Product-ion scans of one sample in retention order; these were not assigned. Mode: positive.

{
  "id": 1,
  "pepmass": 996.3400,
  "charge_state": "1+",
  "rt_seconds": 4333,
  "mz": [207.1600,208.1001,221.0634,222.1538,223.1595,281.0817,282.1609,295.1258,296.0898,297.1010,367.7917,369.1328,370.2041,371.2029,443.2847,487.6739,491.0751,507.6639,743.2500,744.3036,758.8842,803.1643,908.1932,950.2052,966.7397,975.7272,978.0511,979.2053],
  "intensity": [0.21,0.06,0.51,0.25,0.20,0.46,0.17,0.58,0.30,0.21,0.06,1.00,0.30,0.44,0.06,0.09,0.07,0.06,0.13,0.18,0.07,0.09,0.06,0.09,0.07,0.07,0.60,0.51]
}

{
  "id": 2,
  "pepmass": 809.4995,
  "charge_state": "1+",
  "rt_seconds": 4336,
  "mz": [339.9197,367.2721,395.4018,417.3958,423.4326,435.3848,452.5144,479.5542,507.4849,509.4286,510.5420,523.5099,524.6438,535.5049,536.4441,537.5701,538.5319,549.6112,550.6055,551.5568,552.6562,563.6373,564.5891,749.5673,750.6649,790.7627,791.6741,792.5601],
  "intensity": [0.21,0.04,0.03,0.50,0.04,1.00,0.04,0.04,0.03,0.07,0.05,0.03,0.03,0.08,0.12,0.18,0.16,0.07,0.07,0.03,0.05,0.03,0.03,0.04,0.04,0.07,0.27,0.31]
}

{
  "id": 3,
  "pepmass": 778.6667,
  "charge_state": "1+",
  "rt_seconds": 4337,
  "mz": [479.5767,481.4062,493.5696,507.4524,519.5507,521.5042,522.6151,533.6389,535.5833,547.5790,713.6899,731.6298,743.6056,744.6246,760.7896,761.7262],
  "intensity": [0.02,0.01,0.02,0.12,0.02,0.05,0.01,0.02,0.04,0.02,0.01,0.05,1.00,0.02,0.13,0.25]
}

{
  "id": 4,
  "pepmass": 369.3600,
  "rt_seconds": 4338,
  "mz": [109.0230,135.0729,147.0831,149.1286,161.0966,163.1859,165.1893,175.0987,179.1460,189.1298,203.1387,205.1368,215.1253,217.1635,219.1612,229.1678,233.1790,243.1716,245.2698,247.2296,257.1931,259.2044,273.2094,285.2346,287.2107,297.2119,313.2624,351.2271],
  "intensity": [0.13,0.48,0.50,0.28,0.64,0.18,0.13,0.35,0.21,0.42,0.54,0.20,0.49,0.24,0.28,0.36,0.72,1.00,0.14,0.33,0.53,0.60,0.43,0.17,0.73,0.15,0.19,0.22]
}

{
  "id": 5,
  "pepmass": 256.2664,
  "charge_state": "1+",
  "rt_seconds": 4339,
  "mz": [100.0919,116.1464,142.1564,144.1427,158.1567,178.0951,180.1002,181.1335,182.1424,182.9478,196.2025,196.8396,198.1812,201.1927,202.1295,205.0992,210.0543,212.2661,213.1915,214.0555,214.9463,220.1980,224.1905,228.2448,238.1650,239.1883,242.7410,247.8193],
  "intensity": [0.03,0.08,0.15,0.17,0.05,0.07,0.15,0.14,0.06,0.05,0.14,0.06,0.07,0.03,0.20,0.03,0.03,0.05,0.07,0.08,0.04,0.28,0.19,0.10,1.00,0.65,0.06,0.05]
}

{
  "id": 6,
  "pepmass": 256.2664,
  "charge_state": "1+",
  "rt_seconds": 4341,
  "mz": [102.0119,112.0756,116.1269,135.0248,139.1285,154.1121,162.1133,167.1723,172.1835,174.1292,180.0910,182.2024,184.2219,192.1345,196.1200,200.1918,201.2105,202.2176,209.0534,211.0975,214.1280,224.1533,228.2448,229.1066,236.1929,238.2650,239.1526,241.2642],
  "intensity": [0.11,0.05,0.09,0.05,0.05,0.06,0.06,0.05,0.10,0.07,0.16,0.07,0.14,0.08,0.42,0.10,0.14,0.12,0.05,0.05,0.15,0.14,0.26,0.08,0.06,1.00,0.15,0.08]
}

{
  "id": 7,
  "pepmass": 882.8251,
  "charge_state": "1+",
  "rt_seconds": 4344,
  "mz": [385.3961,423.4679,427.3110,441.3887,451.4874,455.4004,465.5353,469.3145,479.4913,497.5665,507.6042,579.6295,580.6239,581.6453,609.7124,693.7179,697.2341,707.5978,721.7152,735.7559,749.8087,763.6382,777.8497,805.8351,846.9556,847.8744,865.0255,865.9535],
  "intensity": [0.17,0.28,0.19,0.68,0.67,0.21,0.22,0.73,1.00,0.36,0.18,0.20,0.29,0.27,0.49,0.17,0.20,0.32,0.17,0.47,0.30,0.25,0.33,0.50,0.20,0.18,0.84,0.52]
}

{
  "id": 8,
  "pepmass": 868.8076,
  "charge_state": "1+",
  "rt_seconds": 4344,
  "mz": [167.2008,184.0753,205.9621,270.1349,323.3119,324.6920,359.8808,386.3103,391.7952,411.2491,431.5020,516.9826,599.8572,630.5180],
  "intensity": [0.06,1.00,0.06,0.05,0.05,0.06,0.05,0.05,0.05,0.05,0.06,0.06,0.05,0.06]
}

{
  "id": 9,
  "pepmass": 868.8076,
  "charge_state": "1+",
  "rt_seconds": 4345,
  "mz": [184.1518,399.2733,413.2170,423.3823,427.3271,441.4331,451.5177,455.4662,493.6710,521.5155,535.5450,581.6313,594.5782,595.4515,665.5427,721.7174,735.7444,749.6482,763.8954,777.8075,791.7054,799.9630,805.7909,808.7301,821.5825,833.7777,850.8732,851.7959],
  "intensity": [0.18,0.50,0.16,0.20,0.18,0.13,0.28,0.24,0.23,0.25,0.19,0.15,0.13,0.25,0.22,0.37,0.18,0.17,0.32,0.16,0.33,0.13,0.14,0.52,0.40,0.30,0.79,1.00]
}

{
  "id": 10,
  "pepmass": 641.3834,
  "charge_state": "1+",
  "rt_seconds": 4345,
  "mz": [95.0868,97.1023,101.0102,109.1023,123.1179,134.0550,149.9481,153.0053,195.0385,207.2317,219.2727,283.2664,432.2629,484.3211,497.3304,615.6317],
  "intensity": [1.00,0.57,0.32,0.94,0.77,0.34,0.29,0.35,0.48,0.28,0.29,0.45,0.33,0.35,0.30,0.35]
}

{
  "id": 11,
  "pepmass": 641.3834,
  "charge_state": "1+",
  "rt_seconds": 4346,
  "mz": [194.9599,255.1249,267.2362,283.3301,305.2585,382.2108,389.2220,396.4072,423.4286,424.5173,452.6907,466.5571,479.5448,495.4657,508.5605,519.6953,536.5608,564.2435,583.5715,585.1183,585.8937,591.7161,599.7279,605.6678,606.8756,622.7295,623.7719,624.7673],
  "intensity": [0.53,0.09,0.05,0.16,0.07,0.05,0.13,0.06,0.07,0.10,0.08,0.05,0.06,0.06,0.14,0.06,0.14,0.06,0.09,0.20,0.06,0.09,0.07,0.12,0.07,0.26,1.00,0.19]
}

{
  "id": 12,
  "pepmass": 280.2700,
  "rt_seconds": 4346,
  "mz": [95.0866,97.1023,100.0769,109.1024,114.0926,121.1025,123.1182,128.1084,133.1025,135.1181,137.1339,142.1241,147.1185,149.1340,151.1496,156.1400,161.1341,163.1498,165.1655,170.1558,175.1499,179.1813,184.1715,198.1873,221.2288,245.2291,263.2397,280.2666],
  "intensity": [0.07,0.03,0.02,0.07,0.05,0.03,0.05,0.05,0.02,0.04,0.04,0.04,0.03,0.05,0.04,0.04,0.03,0.03,0.06,0.03,0.03,0.04,0.03,0.02,0.02,0.34,0.58,1.00]
}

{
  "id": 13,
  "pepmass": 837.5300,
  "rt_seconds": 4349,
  "mz": [340.0434,367.3707,395.4487,423.4959,424.5175,451.5293,452.4229,463.4418,507.6764,508.7167,535.6899,537.5808,538.5060,549.6169,550.5917,551.5737,552.6067,563.6389,564.6756,565.6567,566.6236,577.6335,578.6566,777.8698,778.8051,818.8555,819.8224,820.8055],
  "intensity": [0.22,0.15,0.19,0.17,0.12,0.19,0.18,1.00,0.12,0.18,0.10,0.23,0.26,0.15,0.19,0.18,0.14,0.29,0.23,0.31,0.26,0.18,0.16,0.19,0.11,0.17,0.51,0.50]
}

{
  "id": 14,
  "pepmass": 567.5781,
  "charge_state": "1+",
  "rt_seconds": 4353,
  "mz": [195.2370,273.2980,281.2794,282.2864,283.2846,284.2542,299.3175,300.3435,301.3554,309.3602,310.3141,311.2874,312.3471,327.2617,329.3570,439.8247,495.4789,496.0931,507.3421,509.5451,511.3705,525.5283,535.5876,539.4968,549.5385,550.6075,558.1572,559.0589],
  "intensity": [0.03,0.02,0.25,0.50,0.37,0.03,0.05,0.11,0.06,0.21,0.52,0.35,0.09,0.07,0.07,0.03,0.24,0.03,0.05,0.06,0.13,0.02,0.02,0.04,1.00,0.71,0.04,0.03]
}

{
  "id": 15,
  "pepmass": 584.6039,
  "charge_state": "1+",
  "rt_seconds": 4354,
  "mz": [131.0842,141.8720,152.0536,156.8479,187.8163,220.1807,281.2993,318.3320,442.7253,450.9869,534.5389,566.5699],
  "intensity": [0.42,0.42,0.41,0.44,0.40,0.57,0.43,0.37,0.41,0.62,0.41,1.00]
}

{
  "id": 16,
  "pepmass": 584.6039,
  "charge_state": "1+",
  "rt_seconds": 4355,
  "mz": [199.1469,219.2136,283.3416,294.2819,297.3574,324.7554,416.4450,437.5264,473.6603,485.3722,503.0577,507.5530,510.5299,521.7855,523.5905,524.4794,527.3218,528.3024,529.2294,531.1235,547.3270,548.3636,549.7037,552.6327,556.6769,566.5502,567.5868,568.4886],
  "intensity": [0.05,0.13,0.05,0.06,0.09,0.04,0.04,0.05,0.04,0.06,0.04,0.35,0.05,0.08,0.08,0.05,0.04,0.15,0.09,0.06,0.04,0.08,0.09,0.07,0.07,0.68,1.00,0.15]
}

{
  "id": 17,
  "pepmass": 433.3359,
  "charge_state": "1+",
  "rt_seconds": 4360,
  "mz": [85.0635,127.0703,141.0945,149.0015,167.1748,189.2253,210.9539,215.1698,223.1018,275.0679,279.0469,288.2709,289.1051,293.1128,307.1891,319.0156,319.9215,320.9459,321.9658,322.8677,323.9495,335.2984,359.3419,377.0650,377.9698,398.1189,415.3620,416.2930],
  "intensity": [0.47,0.55,0.58,0.21,0.02,0.03,0.04,0.03,0.03,1.00,0.04,0.07,0.82,0.33,0.27,0.03,0.02,0.42,0.02,0.18,0.02,0.04,0.02,0.18,0.03,0.03,0.48,0.22]
}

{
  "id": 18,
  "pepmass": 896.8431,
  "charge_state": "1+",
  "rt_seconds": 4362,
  "mz": [423.4962,455.5229,479.5801,483.5476,493.5898,521.6428,535.6257,551.5924,575.6404,597.6396,598.6504,599.5796,600.6570,601.5165,623.4966,625.8110,665.7887,707.6827,777.8184,819.9156,824.5974,833.7906,836.8579,861.9260,879.0012,879.8546,880.7266,896.8335],
  "intensity": [0.05,0.06,0.17,0.05,0.06,0.08,0.08,0.05,0.05,0.11,0.06,0.41,0.13,0.15,0.07,0.06,0.06,0.05,0.06,0.06,0.05,0.06,0.05,0.09,0.57,0.85,0.06,1.00]
}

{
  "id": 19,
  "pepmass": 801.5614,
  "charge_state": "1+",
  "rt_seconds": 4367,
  "mz": [109.1019,111.1185,153.8948,184.0753,200.0344,219.1763,274.1024,274.8758,313.0618,416.9193,644.3617],
  "intensity": [0.04,0.03,0.02,1.00,0.02,0.47,0.02,0.02,0.02,0.03,0.02]
}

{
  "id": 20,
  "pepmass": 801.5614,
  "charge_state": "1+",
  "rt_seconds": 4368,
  "mz": [184.0907,203.1193,219.1553,504.3004,548.4622,549.4413,560.1047,616.3483,727.1326,728.4114,782.9039,784.2604,785.2611],
  "intensity": [0.04,0.05,1.00,0.02,0.03,0.02,0.04,0.02,0.01,0.08,0.06,0.44,0.01]
}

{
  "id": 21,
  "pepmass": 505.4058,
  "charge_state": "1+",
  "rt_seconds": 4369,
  "mz": [125.1122,137.1624,209.2619,253.0733,255.1949,263.2675,267.0069,281.2574,323.3549,347.2327,359.3309,365.4170,379.4155,393.3622,415.3900,417.4200,433.3521,435.3463,445.3106,449.6680,455.5214,459.3538,469.6551,477.7479,487.5387,488.3282,489.2069,496.8039],
  "intensity": [0.04,0.02,0.02,0.06,0.02,0.03,0.02,0.02,0.02,0.03,0.02,0.02,0.02,0.02,0.02,0.03,0.05,0.04,0.02,0.03,0.02,0.03,0.02,0.04,1.00,0.39,0.03,0.02]
}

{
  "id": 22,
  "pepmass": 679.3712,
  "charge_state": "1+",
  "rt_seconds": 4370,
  "mz": [182.1554,299.3368,315.2540,334.9950,365.3589,367.4458,395.3855,407.3743,423.3595,427.1468,453.5147,464.6931,471.2838,481.6894,523.6345,573.6562,589.6678,605.3852,606.7204,619.6329,623.4495,633.5403,651.8185,660.7676,661.6870,662.6031,670.0339,670.8703],
  "intensity": [0.07,0.13,0.07,0.06,0.07,0.07,0.09,0.06,0.26,0.07,0.10,0.07,0.07,0.07,0.07,0.06,0.09,0.17,0.11,0.12,0.19,0.09,0.06,0.23,1.00,0.53,0.09,0.16]
}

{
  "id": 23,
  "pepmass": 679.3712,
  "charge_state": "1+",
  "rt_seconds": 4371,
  "mz": [233.2211,299.2726,310.3161,343.2220,348.3340,395.3847,398.4505,423.4323,433.3064,467.5168,469.5133,491.6765,498.0291,525.2656,547.4852,567.5215,604.6385,607.5273,619.5356,621.6881,622.7249,623.4373,633.4235,637.6293,644.1290,660.6541,661.6070,662.5302],
  "intensity": [0.08,0.10,0.08,0.19,0.10,0.09,0.09,0.08,0.08,0.11,0.13,0.16,0.09,0.08,0.13,0.11,0.10,0.11,0.19,0.10,0.14,0.24,0.21,0.19,0.13,0.21,1.00,0.85]
}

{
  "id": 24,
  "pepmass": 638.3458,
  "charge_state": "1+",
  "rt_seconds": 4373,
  "mz": [97.1022,111.1178,294.0338,311.2996,337.0265,393.0915,394.0936,469.1261,470.1267,525.1833,526.1883,581.2487,582.2520,591.8107],
  "intensity": [0.01,0.02,0.01,0.02,0.05,0.07,0.08,0.01,0.02,0.09,0.26,0.13,1.00,0.01]
}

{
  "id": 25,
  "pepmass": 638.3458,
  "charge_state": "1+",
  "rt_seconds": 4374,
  "mz": [337.2660,525.1398,526.2532,581.2468,582.2797,582.9357,603.6816,619.8528,620.7169,621.4836],
  "intensity": [0.01,0.01,0.04,0.17,1.00,0.05,0.01,0.03,0.07,0.15]
}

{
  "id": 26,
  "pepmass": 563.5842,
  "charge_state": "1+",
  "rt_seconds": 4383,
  "mz": [153.0753,163.1985,177.1784,181.1448,195.1774,209.1407,219.2060,223.2404,233.2152,237.2312,251.2514,265.2693,279.2820,282.3094,293.2894,307.3539,313.3799,321.3570,335.3496,363.3999,405.4315,471.5745,489.5734,491.5768,509.5863,510.2856,545.6294],
  "intensity": [0.01,0.01,0.01,0.01,0.01,0.01,0.01,0.01,0.01,0.01,0.01,0.02,0.01,0.01,0.02,0.02,0.01,0.01,0.01,0.01,0.01,0.04,0.25,0.03,1.00,0.04,0.03]
}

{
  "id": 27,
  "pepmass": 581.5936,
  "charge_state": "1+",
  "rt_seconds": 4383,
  "mz": [94.0769,135.0222,147.1187,172.1885,189.1653,204.9781,239.0494,280.7655,295.1118,337.0266,338.0194,393.0905,427.0498,469.1228,525.1850,526.1977],
  "intensity": [0.03,0.04,0.07,0.03,0.04,0.04,0.07,0.04,0.05,0.29,0.04,0.58,0.04,0.22,1.00,0.07]
}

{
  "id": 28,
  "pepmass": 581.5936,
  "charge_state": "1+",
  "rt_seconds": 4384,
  "mz": [297.2947,310.3382,311.3466,325.3605,491.4646,509.5656,525.1677,526.1937,546.5496,563.5820,564.5850],
  "intensity": [0.01,0.01,0.01,0.02,0.02,0.12,1.00,0.26,0.01,0.32,0.17]
}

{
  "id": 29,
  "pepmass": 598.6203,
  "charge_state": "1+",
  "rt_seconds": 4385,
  "mz": [219.1762,220.0723,223.2410,235.2074,427.2308,451.4053,459.5075,470.3606,479.5612,490.2123,493.4558,500.7698,507.6799,514.4851,521.5737,535.4887,538.4407,539.4956,540.3975,543.3812,545.6256,549.6859,562.3477,563.6708,570.6530,580.5010,581.5603,598.6206],
  "intensity": [0.07,0.05,0.04,0.05,0.05,0.04,0.04,0.04,0.06,0.04,0.04,0.04,0.05,0.04,0.11,0.04,0.05,0.06,0.05,0.10,0.04,0.08,0.05,0.06,0.04,0.65,0.52,1.00]
}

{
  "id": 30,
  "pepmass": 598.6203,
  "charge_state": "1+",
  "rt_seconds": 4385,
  "mz": [185.0995,219.1560,220.0830,333.1538,353.3891,369.4548,387.4074,423.4287,425.0089,451.4983,507.6095,515.5046,521.5836,527.5038,528.3888,539.5288,540.8502,542.3096,543.5671,544.5924,549.5563,555.6940,556.6357,562.5931,563.5594,566.5104,580.6249,581.6151],
  "intensity": [0.06,0.07,0.15,0.07,0.07,0.07,0.06,0.12,0.06,0.10,0.15,0.07,0.17,0.07,0.06,0.06,0.12,0.07,0.14,0.05,0.07,0.05,0.06,0.10,0.07,0.07,0.70,1.00]
}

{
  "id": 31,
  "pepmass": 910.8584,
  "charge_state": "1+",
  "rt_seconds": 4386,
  "mz": [227.1872,423.4830,455.4924,472.3565,479.5595,525.6082,535.5421,608.7249,609.6663,629.5743,635.6273,658.4174,659.4156,666.5624,687.5033,726.2526,749.8120,805.8577,833.3447,847.7377,850.9741,854.9680,856.0081,863.6671,865.1193,877.8352,893.0778,893.8337],
  "intensity": [0.09,0.11,0.16,0.07,0.42,0.11,0.15,0.30,0.19,0.13,0.08,0.23,0.17,0.09,0.08,0.08,0.13,0.10,0.08,0.20,0.17,0.15,0.12,0.11,0.09,0.10,1.00,0.28]
}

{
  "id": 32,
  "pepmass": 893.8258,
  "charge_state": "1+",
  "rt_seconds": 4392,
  "mz": [367.3777,410.3971,452.5524,479.5532,480.4568,493.4858,507.3914,508.5350,519.6564,522.5131,591.6422,594.6780,608.6979,611.6953,622.6758,636.9336,641.4816,667.5958,710.5040,767.9846,781.7480,787.8492,809.9327,837.6769,857.8700,863.8151,875.7767,876.9009],
  "intensity": [0.15,0.20,0.17,0.23,0.28,0.31,0.10,0.48,0.18,0.12,0.14,0.18,0.14,0.12,0.12,0.12,0.16,0.10,0.20,0.13,0.17,0.11,0.12,0.16,0.17,0.22,1.00,0.33]
}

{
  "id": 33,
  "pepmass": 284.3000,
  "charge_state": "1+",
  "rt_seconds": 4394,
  "mz": [95.0467,97.0154,111.1401,114.1236,116.1384,125.1545,138.1502,139.1426,144.1448,150.1872,151.0966,158.1484,164.1237,170.1776,171.2103,172.1291,177.1968,185.1340,186.1753,214.1309,224.1013,228.2310,248.2121,249.2238,256.2434,266.2181,267.2403,267.8518],
  "intensity": [0.03,0.03,0.02,0.02,0.03,0.02,0.03,0.02,0.03,0.04,0.03,0.09,0.03,0.04,0.02,0.04,0.02,0.03,0.04,0.03,0.02,0.03,0.23,0.50,0.12,0.47,1.00,0.07]
}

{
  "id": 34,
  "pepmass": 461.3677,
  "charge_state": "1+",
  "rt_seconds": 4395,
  "mz": [85.0866,97.1131,99.0856,113.1102,141.0936,148.9963,155.0980,167.0666,195.0018,267.1752,269.2511,289.1089,291.2329,303.0836,307.1318,321.1919,351.2828,377.4266,389.4512,391.4442,403.4153,405.2105,415.4240,425.2495,433.5057,443.4076,444.4292,445.4196],
  "intensity": [0.32,0.02,0.35,0.06,0.77,0.12,0.58,0.04,0.02,0.02,0.02,1.00,0.02,0.81,0.47,0.32,0.03,0.02,0.02,0.02,0.03,0.03,0.03,0.03,0.03,0.41,0.04,0.02]
}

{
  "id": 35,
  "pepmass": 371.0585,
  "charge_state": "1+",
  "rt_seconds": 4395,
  "mz": [129.0588,135.1504,147.0417,162.0841,176.2118,189.2148,190.2099,194.9852,203.2047,216.2014,237.1032,241.1695,243.2142,258.2986,259.2096,260.3047,268.9367,272.2961,273.3026,286.6906,288.3068,295.0005,299.2371,310.9882,314.3782,329.0381,353.0076,355.0932],
  "intensity": [0.03,0.02,0.05,0.03,0.01,0.01,0.01,0.21,0.02,0.02,0.02,0.02,0.02,0.03,0.11,0.02,0.04,0.01,0.01,0.03,0.01,0.10,0.02,0.10,0.01,1.00,0.17,0.31]
}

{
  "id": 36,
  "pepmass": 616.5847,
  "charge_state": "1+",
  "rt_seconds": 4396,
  "mz": [95.0862,97.1021,109.1022,121.1030,123.1177,190.1917,202.1087,205.9890,220.0391,231.9838,249.9953,265.2567,268.0060,277.2543,292.2659,294.2821,310.0181,323.3104,335.9966,352.3981,390.1547,402.9484,445.2617,518.1185,529.5128,558.5300,587.5570,616.5852],
  "intensity": [0.05,0.03,0.05,0.03,0.03,0.03,0.03,0.03,0.03,0.04,0.17,0.03,0.09,0.06,0.08,1.00,0.09,0.10,0.07,0.12,0.05,0.03,0.03,0.03,0.03,0.79,0.35,0.96]
}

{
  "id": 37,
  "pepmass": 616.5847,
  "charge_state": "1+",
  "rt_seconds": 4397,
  "mz": [292.0267,321.2721,323.4008,328.2070,352.4057,423.1779,476.1889,477.2957,483.5427,500.7314,503.6873,511.3590,541.5122,555.7752,556.5356,558.6051,560.4645,564.7018,567.7883,573.6439,575.5067,580.6140,581.5586,586.4467,587.6052,588.6812,598.6167,599.5737],
  "intensity": [0.06,0.02,0.10,0.02,0.05,0.07,0.21,0.11,0.02,0.01,0.01,0.01,0.02,0.01,0.02,0.07,0.03,0.02,0.06,0.02,0.03,0.02,0.04,0.02,1.00,0.08,0.15,0.15]
}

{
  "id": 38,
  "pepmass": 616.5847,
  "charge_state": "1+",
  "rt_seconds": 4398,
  "mz": [231.1199,291.9641,293.0490,294.2650,318.2357,323.2742,352.4288,423.0006,476.1360,477.1398,518.2901,529.5538,532.7664,556.3375,557.4224,558.5784,567.0278,567.6877,574.0201,574.6995,575.7197,580.8647,581.7016,587.6180,588.5811,598.5265,599.6243,600.6302],
  "intensity": [0.02,0.08,0.03,0.04,0.05,0.14,0.06,0.06,0.22,0.08,0.02,0.03,0.03,0.02,0.03,0.05,0.04,0.06,0.02,0.03,0.04,0.03,0.04,1.00,0.15,0.28,0.29,0.03]
}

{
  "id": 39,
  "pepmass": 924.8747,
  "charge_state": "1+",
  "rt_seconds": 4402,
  "mz": [255.2782,451.5457,455.4135,467.5643,469.5557,479.5662,483.5119,493.6945,507.6771,539.4814,577.7546,579.5555,623.7036,625.6161,651.6965,665.7389,679.6310,721.6454,749.7521,763.8126,777.7911,819.9004,861.9377,864.9899,882.8928,889.8684,907.0133,907.9307],
  "intensity": [0.08,0.20,0.08,0.09,0.09,0.31,0.34,0.13,0.21,0.15,0.25,0.10,0.09,0.21,0.12,0.09,0.09,0.11,0.12,0.08,0.09,0.11,0.21,0.09,0.11,0.12,0.63,1.00]
}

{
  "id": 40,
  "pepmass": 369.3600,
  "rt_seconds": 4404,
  "mz": [135.0625,147.0959,149.1476,161.0676,163.0807,175.1444,179.1691,189.1471,201.1457,203.1678,205.1854,215.1289,217.1367,219.1459,229.1794,233.1888,243.1845,245.2212,247.1685,257.2239,259.2047,271.3058,273.2583,285.2491,287.2565,297.2465,313.3076,351.2456],
  "intensity": [0.53,0.44,0.24,0.58,0.20,0.35,0.17,0.44,0.13,0.50,0.20,0.36,0.21,0.24,0.37,0.57,1.00,0.16,0.22,0.56,0.60,0.12,0.44,0.16,0.66,0.23,0.26,0.26]
}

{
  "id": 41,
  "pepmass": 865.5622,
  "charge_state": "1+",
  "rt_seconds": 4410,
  "mz": [305.2670,319.2574,333.4001,339.9773,473.5310,490.2614,491.5211,492.4555,565.7118,578.6714,592.6501,594.6299,829.7893,847.0192,847.9241,848.6504],
  "intensity": [0.02,0.01,0.01,0.13,0.75,0.02,1.00,0.02,0.01,0.03,0.01,0.01,0.02,0.03,0.08,0.08]
}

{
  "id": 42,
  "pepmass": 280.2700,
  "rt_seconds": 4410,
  "mz": [95.0867,97.1023,100.0769,109.1024,114.0926,121.1026,123.1182,128.1084,133.1027,135.1183,137.1339,142.1242,147.1185,149.1340,151.1498,156.1400,161.1344,163.1499,165.1656,170.1558,175.1501,179.1814,184.1716,189.1657,221.2289,245.2292,263.2398,280.2667],
  "intensity": [0.12,0.06,0.04,0.13,0.08,0.06,0.08,0.08,0.05,0.07,0.06,0.06,0.06,0.07,0.06,0.05,0.07,0.06,0.09,0.05,0.06,0.06,0.05,0.04,0.04,0.49,0.74,1.00]
}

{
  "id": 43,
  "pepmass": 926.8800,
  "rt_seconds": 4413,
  "mz": [346.1818,422.2036,439.3042,456.3663,478.4020,480.4880,484.3980,577.4974,578.5646,598.1035,603.7749,605.6189,614.5554,625.5817,627.5957,653.4711,662.6514,673.5175,674.6210,728.6501,742.8318,744.6487,756.7063,765.8387,809.0222,866.9469,909.0664,909.9441],
  "intensity": [0.06,0.05,0.05,0.06,0.05,0.07,0.06,0.06,0.07,0.05,0.07,0.20,0.06,0.12,0.16,0.11,0.10,0.15,0.25,0.05,0.12,0.11,0.06,0.05,0.05,0.12,1.00,0.63]
}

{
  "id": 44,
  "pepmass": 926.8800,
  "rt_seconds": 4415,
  "mz": [422.3228,436.2049,451.6532,481.6605,508.5945,513.5146,541.5067,579.6461,580.6537,605.5371,607.6602,625.6699,643.6830,644.6886,653.7789,673.8033,674.6433,684.8660,692.2097,726.2554,736.7869,742.6682,853.0197,866.7422,890.8469,891.8059,908.9594,909.9679],
  "intensity": [0.04,0.04,0.06,0.05,0.04,0.05,0.06,0.12,0.04,0.16,0.05,0.09,0.05,0.05,0.14,0.13,0.37,0.05,0.14,0.04,0.05,0.04,0.05,0.05,0.11,0.08,1.00,0.52]
}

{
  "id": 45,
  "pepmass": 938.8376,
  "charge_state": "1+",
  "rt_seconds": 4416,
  "mz": [241.3060,269.3028,409.4777,423.4921,451.5249,483.4612,493.6018,497.5055,525.5048,553.6177,595.7357,679.7346,684.5594,685.4111,686.4219,687.5974,693.7927,721.7583,749.8108,763.8234,777.7277,791.8085,805.8755,876.0345,878.8649,892.8711,921.0555,921.9578],
  "intensity": [0.17,0.19,0.18,0.20,0.54,0.20,0.18,0.62,0.64,0.29,0.18,0.21,0.19,0.40,0.56,0.43,0.23,0.29,0.25,0.29,0.33,0.34,0.23,0.30,0.22,0.28,1.00,0.46]
}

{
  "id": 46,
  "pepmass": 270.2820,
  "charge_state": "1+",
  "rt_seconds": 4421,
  "mz": [123.0393,127.0082,135.0883,137.1762,141.0492,144.1718,153.0194,154.1544,157.1401,158.1873,159.1583,180.1784,195.1022,196.2245,198.2312,210.1707,211.0029,215.1809,216.1245,220.1627,224.2141,226.1606,228.2271,229.0901,238.1875,251.0136,252.2010,253.1371],
  "intensity": [0.03,0.02,0.02,0.05,0.02,0.03,0.03,0.03,0.02,1.00,0.06,0.03,0.05,0.05,0.02,0.14,0.02,0.07,0.06,0.05,0.04,0.04,0.07,0.02,0.13,0.05,0.68,0.31]
}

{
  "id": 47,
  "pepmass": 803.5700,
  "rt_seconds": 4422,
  "mz": [219.1354,220.1857,221.1514,327.1329,519.5924,521.5784,533.5204,536.7021,547.7921,549.4729,551.5034,559.2997,564.6166,655.0607,674.8751,685.9114,701.8888,729.8563,730.5424,743.0063,744.7910,747.5635,767.7964,773.6014,784.7961,785.7942,786.6288,787.6781],
  "intensity": [0.67,0.56,0.19,0.07,0.05,0.10,0.07,0.05,0.09,0.33,0.10,0.07,0.05,0.05,0.07,0.06,0.06,0.06,0.10,0.06,0.06,0.07,0.16,0.05,0.47,1.00,0.47,0.08]
}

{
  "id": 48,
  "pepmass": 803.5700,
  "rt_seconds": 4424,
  "mz": [184.0515,203.2046,219.1378,220.0947,221.1071,505.1794,549.5371,551.3322,574.0981,674.6554,709.2380,729.7104,730.5322,731.8367,732.8785,739.7473,742.8284,743.7712,745.4761,747.3079,750.5814,767.9423,768.9194,771.7188,773.5892,784.9351,785.7867,786.6650],
  "intensity": [0.07,0.07,0.87,0.80,0.19,0.07,0.20,0.14,0.09,0.12,0.09,0.07,0.13,0.07,0.08,0.09,0.10,0.11,0.07,0.07,0.06,0.15,0.11,0.07,0.14,0.40,1.00,0.57]
}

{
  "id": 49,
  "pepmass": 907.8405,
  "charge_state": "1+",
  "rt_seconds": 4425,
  "mz": [298.3103,401.4025,403.0964,431.0761,451.4145,479.5722,483.6660,521.6486,522.7814,539.7426,605.6230,606.7133,608.6973,625.7534,651.5219,655.4340,656.2729,683.2972,792.0176,806.0905,835.9757,838.1647,865.9950,869.8662,872.1404,889.9642,891.0088,907.8451],
  "intensity": [0.03,0.04,0.03,0.03,0.04,0.04,0.02,0.05,0.05,0.02,0.12,0.12,0.07,0.03,0.04,0.25,0.02,0.03,0.03,0.04,0.11,0.03,0.06,0.05,0.06,0.30,0.05,1.00]
}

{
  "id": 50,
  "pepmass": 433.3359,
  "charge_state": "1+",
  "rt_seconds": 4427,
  "mz": [83.0911,85.1016,127.0745,141.0703,149.0005,191.1078,245.0087,275.1378,279.1905,287.3349,289.0955,289.7846,293.2330,294.8169,307.2382,319.0181,319.9642,320.9879,322.0367,322.9522,335.1760,344.9809,373.3899,377.2273,405.3521,414.3958,415.4245,416.2999],
  "intensity": [0.04,0.41,0.76,0.61,0.21,0.02,0.04,0.93,0.06,0.03,1.00,0.04,0.24,0.02,0.34,0.06,0.03,0.33,0.05,0.18,0.06,0.05,0.03,0.27,0.04,0.06,0.41,0.16]
}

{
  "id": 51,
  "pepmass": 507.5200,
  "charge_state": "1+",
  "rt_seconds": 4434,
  "mz": [125.1165,139.1524,153.1791,163.1403,167.1092,209.2084,219.2266,223.2578,225.1554,227.2774,237.2068,251.3014,253.0696,255.2608,265.3169,271.2544,279.2832,283.2693,299.2596,415.4447,433.4792,435.4301,453.4915,454.3925,462.5487,489.4942,490.5185,507.5248],
  "intensity": [0.03,0.02,0.02,0.02,0.02,0.03,0.03,0.02,0.02,0.02,0.05,0.01,0.02,0.07,0.02,0.02,0.02,0.02,0.02,0.05,0.24,0.13,1.00,0.03,0.02,0.11,0.02,0.22]
}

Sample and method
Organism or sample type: Mus musculus
MS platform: LTQ Orbitrap Velos
Preparation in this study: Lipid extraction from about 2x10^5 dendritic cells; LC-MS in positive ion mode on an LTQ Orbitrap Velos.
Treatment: West Nile virus wild type (WNV-NY)
Material: dendritic cells
Method: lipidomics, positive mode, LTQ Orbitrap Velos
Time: 4 h
Study: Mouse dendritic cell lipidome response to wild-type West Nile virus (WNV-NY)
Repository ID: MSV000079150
